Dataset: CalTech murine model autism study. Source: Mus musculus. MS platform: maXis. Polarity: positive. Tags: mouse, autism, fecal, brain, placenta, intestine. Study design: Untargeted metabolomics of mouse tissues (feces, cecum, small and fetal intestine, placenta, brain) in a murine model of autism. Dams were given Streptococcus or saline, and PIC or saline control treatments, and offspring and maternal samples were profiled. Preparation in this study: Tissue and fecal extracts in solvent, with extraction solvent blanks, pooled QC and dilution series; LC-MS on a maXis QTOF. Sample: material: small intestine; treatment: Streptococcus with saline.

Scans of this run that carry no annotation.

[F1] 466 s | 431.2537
82.9459,8  183.9788,4  212.9984,4  228.9723,4  244.1008,5  266.1733,5  269.0293,4  290.0096,6  333.1701,4  347.2250,4  354.1635,5  358.6671,6  367.2011,7  384.9827,4  388.2469,4  391.2426,4  395.2776,85  396.2840,16  410.7250,5  429.2260,7  429.2902,11  431.2545,100

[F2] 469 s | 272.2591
86.0590,3  136.1824,4  186.1268,3  190.9130,3  191.0269,3  197.1167,5  201.1510,3  212.1034,4  217.1978,3  226.1292,4  226.2517,4  227.2560,3  228.9875,5  238.9556,4  243.1960,3  244.2620,31  245.2568,3  247.1145,6  247.9522,4  252.1205,4  254.2485,8  272.2601,100

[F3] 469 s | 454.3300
113.1369,6  142.0265,6  149.0144,5  155.0075,10  173.0200,12  206.0087,6  230.8168,9  280.3023,36  281.2989,11  298.3087,14  352.0493,7  361.2094,6  370.7148,6  399.2213,6  410.2811,6  411.1404,6  411.2840,31  412.3046,9  436.3192,9  452.1831,6  452.3122,100  454.3279,91

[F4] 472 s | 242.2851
113.1310,5  121.1084,6  141.0218,7  155.9739,5  160.0775,5  160.1221,5  189.0527,4  196.9453,4  199.9852,5  203.1342,6  214.9856,4  231.0964,6  242.2861,100

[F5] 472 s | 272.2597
85.1000,6  112.9869,7  119.0920,6  120.0890,8  121.1038,9  122.1074,6  148.1090,6  190.9813,7  197.1192,6  200.1460,6  202.0817,7  218.9500,7  227.9515,7  229.2552,7  235.9617,7  243.1888,6  244.2654,63  247.9859,8  248.0913,7  254.2464,40  256.2064,7  272.2603,100

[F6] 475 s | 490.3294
80.9743,1  119.0879,2  154.1647,1  155.0098,5  163.1509,2  173.0215,2  220.2045,1  275.2809,2  276.2820,2  318.3192,18  318.7562,1  319.3210,5  336.3287,7  416.2867,3  417.2915,2  438.0120,1  449.2931,1  453.3675,1  472.2854,1  472.3218,5  473.3170,2  490.3292,100

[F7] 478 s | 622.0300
104.1095,3  265.0081,4  269.9333,4  270.0002,3  283.0219,5  305.1604,3  329.9550,3  341.3052,5  342.3087,3  377.1777,3  413.8830,3  413.9897,4  443.2537,5  455.9866,3  475.9265,4  478.9840,3  540.0032,4  541.0115,3  558.0244,10  619.3834,3  619.4125,4  622.0298,100

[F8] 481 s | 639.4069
171.0271,2  172.9518,2  185.9881,2  186.0868,2  242.1418,2  244.1313,2  256.9735,2  287.1419,2  292.2293,2  303.1468,2  307.9275,2  335.0142,2  341.3168,2  352.2725,2  385.1200,2  423.0945,2  537.2906,2  549.2429,2  553.3119,6  557.3907,3  567.0818,2  639.4097,100

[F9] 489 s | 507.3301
140.0674,2  143.0096,2  157.0153,2  167.0397,2  171.0706,2  184.0722,2  235.1304,2  317.2438,2  335.7727,2  385.1680,2  385.2818,2  393.9137,2  406.2437,2  416.2848,4  422.1742,2  423.8875,2  436.7800,2  440.5005,2  452.2599,2  478.2530,2  505.3387,2  507.3315,100

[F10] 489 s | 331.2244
105.0727,9  108.0879,13  109.1001,16  184.0747,9  187.1095,12  196.9603,10  262.9395,10  273.0012,9  274.0133,8  287.8535,8  294.9042,9  295.9284,9  298.1591,10  306.1168,9  309.1504,8  309.6631,28  311.2883,9  318.1821,11  320.1735,8  320.6712,9  329.1909,18  331.2221,100

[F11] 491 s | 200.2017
84.0811,6  111.0958,5  120.8656,7  140.1437,4  151.0481,5  176.9468,5  176.9761,11  177.9790,3  182.1909,3  191.0311,3  200.2030,100

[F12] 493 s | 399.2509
75.0354,2  101.0943,3  129.0883,4  130.0801,3  131.0959,2  196.1797,2  207.0962,3  298.2601,2  298.3154,3  315.1129,2  315.9100,3  336.1929,2  347.2307,4  361.2284,2  372.2481,5  372.7594,3  372.8728,3  376.1924,2  397.1532,2  397.2786,2  397.3316,3  399.2520,100

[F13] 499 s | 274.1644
99.1174,13  107.0688,12  118.9205,20  122.9120,11  136.9289,62  146.9224,14  154.9436,41  172.9531,82  190.9621,100  198.1301,13  198.9715,14  208.9698,22  224.9943,14  236.9786,19  252.9866,12  254.1465,14  254.1935,30  256.2064,33  257.2134,15  261.8458,24  272.1598,14  272.3224,16

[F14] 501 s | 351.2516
109.1022,4  124.1267,7  149.0071,4  149.1357,6  163.1537,4  165.0874,4  178.1639,4  208.9962,6  211.9817,5  227.0095,7  261.2244,8  268.0080,5  293.1790,6  309.2108,4  311.1936,4  315.2269,5  331.2987,4  333.2422,7  334.2108,5  349.1765,80  349.2411,7  351.2492,100

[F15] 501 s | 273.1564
113.1193,5  119.0206,6  119.9263,4  123.1174,5  128.0620,5  136.9316,10  154.9444,7  172.9546,11  174.9877,6  186.1321,5  190.9634,9  193.9726,7  194.9758,5  203.8871,4  208.9798,5  230.1308,5  256.2065,6  262.1460,10  262.3071,7  271.1548,7  271.2400,4  271.3206,100

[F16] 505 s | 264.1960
137.0464,21  151.1422,7  152.0709,23  163.1101,9  174.8928,6  177.0991,8  198.0571,8  202.8655,7  205.1204,6  226.0797,6  240.0669,5  241.8450,9  264.1995,100

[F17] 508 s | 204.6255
81.0705,4  83.0844,9  95.0887,5  97.0998,10  98.0681,5  104.0188,5  121.1014,4  123.1195,9  125.0956,4  131.0027,19  135.1179,12  137.1269,6  149.0117,61  149.1311,9  155.1449,4  167.0237,47  177.1736,5  180.9225,5  184.0753,4  184.1137,6  193.1158,100  202.1153,11

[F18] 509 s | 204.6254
79.0504,3  81.0678,4  83.0882,6  85.0934,4  97.1006,3  98.9753,4  112.9913,6  113.9932,3  119.0026,4  121.0835,3  123.1177,5  131.0005,28  135.1286,5  149.0136,36  167.0237,33  168.0272,3  184.0992,4  192.9473,3  193.1179,100  195.1091,4  200.0112,4  202.1232,14

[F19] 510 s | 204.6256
83.0861,5  85.0989,4  97.1008,3  100.9898,3  107.0813,4  113.0858,4  121.1001,5  131.0014,23  135.1146,6  136.1239,3  139.1119,4  149.0128,50  150.1349,3  154.1266,3  163.1497,3  167.0228,36  184.1145,14  185.0356,6  193.1168,100  193.2065,4  194.1144,3  202.1211,14

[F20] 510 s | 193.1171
81.0698,9  83.0882,11  106.9650,7  109.1007,11  112.9867,8  127.1085,16  131.0029,13  135.1173,11  135.9704,10  149.0073,10  149.1322,8  150.0351,10  150.9429,11  166.9805,5  167.0252,9  167.0665,6  184.1122,14  185.1049,14  193.1177,100

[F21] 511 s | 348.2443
107.0847,18  121.0367,45  121.0979,26  167.0189,33  177.1756,26  225.0558,21  230.1348,17  231.1420,22  237.2216,66  238.2283,26  241.0648,24  267.9927,24  292.8195,19  311.1869,92  311.2431,18  312.1824,24  313.2035,22  329.1974,69  329.2686,34  330.2029,25  346.2569,65  348.2397,100

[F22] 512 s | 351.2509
123.1127,6  140.8985,8  154.9744,6  167.0255,5  174.9902,6  177.9951,6  180.2054,9  185.1380,7  192.9931,8  222.9188,5  241.9069,5  256.1384,5  282.1783,7  282.8554,5  291.2376,5  306.1300,10  306.2702,7  309.1753,5  310.1754,8  341.1316,7  349.2867,11  351.2497,100

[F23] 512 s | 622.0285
215.1505,3  243.9482,4  285.9564,3  289.9409,3  296.9377,3  351.9598,9  357.1856,3  393.9621,4  411.9773,5  469.2075,4  474.1998,3  475.9973,11  478.0067,5  530.2908,3  539.9821,5  551.2653,3  573.3755,3  589.1879,3  619.3902,4  619.4366,9  620.4294,6  622.0305,100

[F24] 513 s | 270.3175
82.0265,5  121.0262,4  129.0891,3  135.1212,5  153.9504,3  167.8640,3  180.9201,6  184.1138,4  186.9437,3  195.0145,6  214.1651,6  220.1468,5  223.0555,6  229.1358,5  231.0873,3  237.2209,5  238.2196,4  242.1934,4  247.1958,3  249.9382,6  267.8813,4  270.3173,100

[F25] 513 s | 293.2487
79.0534,24  81.0690,44  95.0865,100  109.0984,54  123.1073,20  124.1210,23  131.0845,15  133.1022,16  137.1350,32  149.1384,15  151.1489,31  163.1143,28  170.1309,18  185.0522,15  193.1605,18  215.9901,15  223.1708,59  246.9223,15  261.2259,62  268.9487,15  275.2365,20  283.6900,20

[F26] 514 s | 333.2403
85.0898,3  165.0518,3  167.9426,3  189.1182,3  217.0753,2  220.9365,3  232.9319,2  236.9680,2  240.9705,2  246.9631,2  267.1309,4  274.8895,2  278.2987,2  280.7957,2  286.1107,3  291.1748,2  303.9619,2  309.1741,13  326.6537,2  327.1874,4  331.2078,2  333.2412,100

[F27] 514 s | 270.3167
149.1307,6  167.0022,5  168.9761,11  170.0724,7  174.9648,7  177.0040,6  177.1560,6  187.1504,5  212.2359,25  213.1207,5  213.1827,7  214.1529,8  216.1135,6  219.2085,5  229.2134,6  237.2199,8  242.2488,8  245.9213,8  247.2449,9  250.9420,6  263.1010,10  270.3197,100

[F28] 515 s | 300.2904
85.1005,12  88.0762,8  97.1004,12  113.1266,13  115.0101,11  123.0856,11  137.0939,14  149.9393,8  151.1463,8  152.1190,11  154.9461,10  159.0975,10  223.2011,11  226.1619,12  245.2313,10  252.8817,9  263.2323,9  281.2513,25  283.2637,24  288.1802,13  290.1635,8  300.2928,100

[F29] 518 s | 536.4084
104.1063,20  105.1108,2  124.9966,3  135.0016,1  173.0858,1  184.0735,19  219.1709,1  263.7473,1  263.9327,1  292.9817,1  314.0247,1  337.1991,1  353.2874,1  389.7928,1  392.0175,1  494.1486,1  500.9955,1  507.2711,1  533.5017,1  534.3445,1  534.3890,5  536.4080,100

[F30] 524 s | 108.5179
80.0588,84  87.0067,100  90.9413,76  91.0101,97  95.0069,53  96.0058,68

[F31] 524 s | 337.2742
93.0657,5  95.0868,10  97.1006,10  109.1051,4  111.0827,5  123.0757,4  123.1191,11  133.0682,5  153.1313,7  165.0721,5  171.1160,4  175.1481,4  201.8528,4  218.8631,3  243.1985,4  246.8862,4  332.2241,4  335.0684,4  335.2508,6  335.3030,4  335.6906,4  337.2759,100

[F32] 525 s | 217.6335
91.0568,11  95.0864,11  98.9733,10  109.0959,12  117.0741,10  130.9996,24  149.0137,55  167.0254,55  167.0731,10  168.0001,10  171.0956,12  176.9465,14  186.1690,12  186.9580,10  191.0019,10  197.1196,64  197.2103,11  197.2368,14  200.0232,11  205.1565,11  206.1284,100  215.1301,11

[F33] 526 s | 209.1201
95.0837,7  100.9901,10  107.0884,6  120.0891,5  121.0388,5  123.1314,7  131.0010,15  133.0360,6  149.0101,6  150.0158,6  151.0504,7  163.0814,5  167.0216,19  172.0992,11  179.0594,5  181.1060,40  181.9982,5  186.1118,5  187.1199,6  196.1092,7  207.0797,5  209.1216,100

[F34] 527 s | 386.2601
93.0707,3  95.0840,3  109.1020,4  131.0034,9  132.9959,3  135.1177,3  149.0148,8  167.0194,3  181.1067,5  189.0099,3  206.1268,3  209.1183,9  218.1258,5  263.2382,12  315.0829,3  319.1931,3  337.2027,14  343.1932,4  355.2206,3  361.2076,9  384.2457,3  386.2602,100

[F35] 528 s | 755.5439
184.0750,3  263.2364,2  377.2662,29  378.2667,5  386.2590,4  398.2588,5  398.7612,2  401.2667,100  402.2697,23  403.2774,3  575.3983,5  575.9020,4  576.3988,2  576.9165,2  578.3894,4  578.8980,4  733.5124,2

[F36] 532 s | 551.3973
130.9997,2  149.0128,6  167.0206,2  197.1218,8  206.1258,8  243.1449,4  319.1929,6  337.2053,29  337.2749,4  338.2106,8  355.2144,4  374.2588,100  374.7617,39  375.2629,12  375.7606,2  393.2339,2  394.7750,5  551.3982,13

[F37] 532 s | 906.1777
131.0022,3  149.0131,5  197.1203,3  206.1248,3  263.2394,3  337.2055,20  338.2076,9  355.2198,2  371.7665,2  374.2595,100  374.7588,42  375.2645,11  375.7600,4  376.2612,2  393.2311,2  551.3970,71  551.9006,45  552.4003,25  552.9043,5  553.1603,4

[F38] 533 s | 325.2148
79.0550,4  109.1059,3  111.1195,3  114.0552,3  133.0837,3  135.1008,3  163.1033,3  176.1079,2  181.0984,3  189.0099,3  191.0823,3  197.1495,3  233.1526,3  237.0780,3  252.0477,5  253.0951,2  265.2497,3  293.2449,2  309.2812,2  315.1941,3  323.3446,3  325.2132,100

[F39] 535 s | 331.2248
112.1119,5  114.0569,3  117.0705,4  129.0735,6  140.9826,4  147.9933,3  163.0042,3  168.7908,3  186.1411,3  186.9926,6  193.0750,3  203.1218,5  240.2409,4  246.2258,3  254.8647,3  257.2050,4  279.2323,3  288.9672,4  309.6732,4  311.1346,3  317.1749,6  331.2241,100

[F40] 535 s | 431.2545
74.9357,3  147.1177,3  185.0434,2  191.0063,10  256.2481,3  262.1047,2  303.1912,3  304.9952,3  317.1521,2  326.1360,3  335.1505,3  335.1831,3  337.2117,2  339.2869,3  341.1875,4  374.1544,2  375.1325,2  375.1728,2  409.0620,2  429.2820,3  429.3124,3  431.2537,100

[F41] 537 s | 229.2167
82.9450,6  83.0829,8  85.0665,10  85.1003,17  87.0428,14  89.0612,17  90.0608,8  101.0581,9  103.0771,7  115.0384,10  121.0948,13  141.9854,8  145.9562,8  149.1248,9  175.0415,10  186.9632,4  199.1483,13  200.9837,6  207.1237,12  215.9835,7  222.0390,4  229.2189,100

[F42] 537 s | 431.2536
134.9810,7  158.9927,4  185.1554,3  191.0137,7  232.9536,3  237.0756,3  255.0774,3  273.6959,3  311.1982,3  335.1471,3  337.2742,4  343.1168,3  370.3228,3  379.1491,3  385.1947,3  393.2267,4  408.2072,3  413.2204,8  428.2895,3  429.2835,7  429.3668,5  431.2551,100

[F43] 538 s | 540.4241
87.0815,2  127.0763,3  169.0894,16  186.9639,2  197.0806,9  264.2629,2  270.2793,61  271.2847,12  272.2883,4  297.1724,6  320.9165,3  362.7005,3  374.2453,3  396.3647,4  397.3702,4  401.2430,3  408.7697,6  435.2040,3  449.2496,3  451.2176,3  522.1658,3  540.4283,100

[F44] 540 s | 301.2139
95.9608,9  117.0724,7  145.0622,10  163.0425,9  189.1646,9  195.0949,12  202.9560,12  218.8655,20  219.1371,8  233.1488,9  236.9146,10  243.2124,10  254.2894,13  272.2953,68  279.9958,9  282.2781,22  283.2091,9  283.2772,7  289.8669,11  299.1454,8  299.3549,11  301.2168,100

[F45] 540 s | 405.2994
97.0963,6  109.1043,6  112.9976,12  119.0847,7  121.1029,7  131.0872,9  145.1010,6  159.1186,5  169.0276,52  171.1185,6  173.1309,10  187.1503,7  213.1709,6  215.1791,6  222.1268,7  297.2768,7  313.2510,29  314.2528,5  317.1722,7  335.1891,17  353.2133,5  405.2998,100

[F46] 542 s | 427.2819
75.0438,8  97.1012,6  101.0696,6  112.9958,9  121.1028,6  152.8938,6  159.0840,6  169.0172,8  170.0323,11  189.1670,7  190.0583,6  289.1860,7  321.1967,6  325.2024,8  343.1838,6  343.2193,11  369.2211,7  401.9688,6  404.8296,7  411.1597,8  425.2807,11  427.2831,100

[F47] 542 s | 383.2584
81.0649,5  109.1029,6  113.0175,5  121.0760,7  135.1114,7  169.1040,5  185.0425,5  199.1482,6  203.1330,5  214.1518,5  215.1131,7  248.9191,5  262.9696,7  293.8344,5  303.7980,7  343.1878,9  349.0672,7  350.2517,5  351.0797,5  360.7526,5  381.2829,10  383.2558,100

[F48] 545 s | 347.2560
85.0618,9  113.0614,10  142.0070,7  163.1488,11  166.9259,10  234.0145,8  237.8901,10  243.9068,7  246.1749,7  259.9295,10  262.0967,7  262.2248,9  269.0837,9  281.9869,11  287.2491,11  297.9971,7  309.1973,8  323.1761,8  330.2566,13  331.2859,10  345.2642,7  347.2549,100

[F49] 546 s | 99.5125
78.0000,33  87.0042,52  88.0025,15  88.0163,24  96.0103,11  97.0106,100

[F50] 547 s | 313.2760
83.0834,7  85.1035,9  93.0739,6  103.0724,6  106.0901,9  109.1001,13  135.1210,9  149.0581,8  179.9798,11  213.1829,7  237.8678,9  254.2824,8  259.2134,8  263.2259,6  273.2939,6  295.1936,7  296.2271,6  296.3001,13  297.2891,6  311.2064,6  311.2511,16  313.2746,100

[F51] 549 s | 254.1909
94.0011,5  109.0861,5  109.0997,6  111.1152,8  123.0232,5  133.0919,5  137.1332,4  143.1133,6  149.0092,4  161.9794,4  162.1213,10  169.1869,4  181.0840,5  188.0027,5  190.0069,9  210.1257,7  219.2158,5  225.1540,7  235.1029,6  237.2176,8  244.1346,5  254.1915,100

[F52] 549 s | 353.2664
117.0758,7  131.0003,9  131.0843,9  140.9849,10  153.0217,6  173.0973,6  174.9919,11  183.9906,10  184.0711,33  186.9920,6  199.0309,7  224.0403,6  230.1413,7  263.2236,7  264.2704,19  269.0970,6  309.1399,11  311.1620,8  330.1650,13  331.2062,10  343.2902,17  353.2655,100

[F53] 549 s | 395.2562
93.0678,3  112.0298,4  115.0695,3  123.0555,3  159.1027,3  181.0986,3  193.1821,3  229.0423,4  231.1481,3  241.2829,6  326.1545,3  326.9538,3  330.0739,3  353.2258,4  356.2337,4  361.0208,3  366.2456,3  371.1928,4  384.7978,3  385.3321,3  391.0374,3  395.2572,100

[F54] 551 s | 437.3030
81.0707,8  83.0847,11  95.0839,12  97.0997,10  111.1200,12  112.9986,95  131.0121,6  137.1299,8  151.1501,5  153.1630,5  155.0120,4  169.0254,100  169.1983,3  175.1270,3  187.0374,38  243.2374,4  307.2989,9  323.2953,4  325.3090,8  341.3006,5  435.2906,19  437.3051,55

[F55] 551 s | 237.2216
81.0696,11  107.0865,20  139.1539,15  141.1327,14  150.9486,5  154.9377,12  157.8884,12  162.9449,11  173.0217,13  177.1560,9  193.9993,10  195.9547,9  204.9805,14  210.0000,6  213.0776,12  219.2133,16  220.2224,7  231.0869,7  237.2256,100

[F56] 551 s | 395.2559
121.1008,8  184.0706,10  184.9816,11  187.1442,7  189.1669,9  191.9785,9  204.9808,8  224.0465,9  224.9634,12  228.0977,8  283.2478,7  303.2443,8  313.1812,13  321.1450,7  345.2808,9  352.2252,9  354.3118,8  378.2606,8  385.3369,21  393.2461,9  393.3011,13  395.2560,100

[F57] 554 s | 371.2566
81.0652,7  99.1245,9  149.0147,8  170.9988,6  171.1121,7  209.0266,6  216.9806,7  230.7434,8  239.2426,9  257.1835,7  302.1930,6  313.1628,7  329.2068,12  334.3888,8  337.2014,7  350.2589,21  350.7223,8  350.7587,20  351.2621,9  369.2997,53  369.3496,6  371.2563,100

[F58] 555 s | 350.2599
85.1003,6  95.0843,6  109.1008,6  131.0019,12  149.0113,10  167.0220,12  184.0760,9  221.8282,6  223.0474,9  231.1558,6  245.1562,6  264.2690,13  265.2711,6  307.2025,6  313.2064,29  313.2737,26  314.2798,7  329.1071,5  331.2144,100  331.2860,14  332.2153,19  350.2576,94

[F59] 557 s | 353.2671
351.2274,13  353.2667,100

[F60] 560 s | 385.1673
138.9863,22  143.0036,32  154.9956,23  169.0124,25  174.9925,46  176.9942,23  181.0169,20  189.0079,66  197.0134,30  199.0034,35  203.0000,22  203.0250,23  205.0153,21  211.0283,22  215.0222,28  217.0293,22  219.0403,20  237.0418,20  285.1115,24  383.1663,93  383.3125,26  385.1690,100

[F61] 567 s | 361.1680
131.0007,14  140.9833,19  154.9972,13  157.0168,9  167.0049,9  174.9911,10  176.9960,11  182.9928,9  185.0110,19  189.0038,17  203.0197,12  205.0206,10  205.0498,10  209.0089,9  217.0362,11  223.0243,14  225.0435,16  229.0414,31  263.0555,11  265.0775,15  359.1669,31  361.1678,100

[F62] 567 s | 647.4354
343.1951,100  344.1990,21  345.1964,3  361.2059,52  362.2101,8  363.2130,2  384.2201,3  647.4305,6

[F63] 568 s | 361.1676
142.9898,11  155.0024,17  157.0184,16  166.9988,19  169.0156,15  181.0110,15  183.0315,15  185.0143,10  191.0131,12  199.0241,22  203.0033,15  211.0257,17  215.0208,15  219.0149,14  223.0251,10  229.0354,35  249.0422,17  263.0541,16  293.0840,11  337.2032,18  359.1652,28  361.1673,100
